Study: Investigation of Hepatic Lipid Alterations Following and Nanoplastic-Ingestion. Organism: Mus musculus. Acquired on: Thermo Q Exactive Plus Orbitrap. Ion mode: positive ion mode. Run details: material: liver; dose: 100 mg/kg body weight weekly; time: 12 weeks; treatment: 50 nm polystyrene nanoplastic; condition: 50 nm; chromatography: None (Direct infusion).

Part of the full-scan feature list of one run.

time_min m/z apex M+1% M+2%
11.07 385.2062 1.3e4 - -
11.08 410.2747 4.3e4 - -
11.08 401.2566 3.5e4 - -
11.08 413.4183 3.3e4 - -
11.08 386.2896 3.2e4 - -
11.08 414.9341 1.5e4 - -
11.09 421.1464 5.5e4 - -
11.09 384.1862 3.2e4 - -
11.09 385.1999 1.8e4 - -
11.09 418.2279 1.7e4 - -
11.10 412.2177 6.1e4 - -
11.10 421.3213 4.3e4 - -
11.10 385.3462 3.4e4 - -
11.10 383.2541 2.0e4 - -
11.10 385.2422 1.6e4 - -
11.10 382.3313 1.5e4 - -
11.10 381.1668 1.4e4 - -
11.11 414.4305 1.6e4 - -
11.11 419.2037 3.7e4 - -
11.11 407.2788 3.4e4 - -
11.11 409.2211 2.0e4 - -
11.11 400.2327 2.0e4 - -
11.11 422.2742 1.7e4 - -
11.12 388.2172 6.5e4 - -
11.12 396.2587 4.4e4 - -
11.12 392.3001 3.5e4 - -
11.12 387.2563 1.6e4 - -
11.12 399.1868 1.5e4 - -
11.13 414.1970 3.5e4 - -
11.13 400.2693 3.2e4 - -
11.15 381.2398 5.6e4 - -
11.15 428.2848 4.1e4 - -
11.15 430.3158 1.6e4 - -
11.15 389.3046 1.5e4 - -
11.16 423.1985 5.6e4 - -
11.16 414.2849 3.3e4 - -
11.16 412.4512 3.3e4 - -
11.16 399.2278 3.0e4 - -
11.16 411.1721 2.8e4 - -
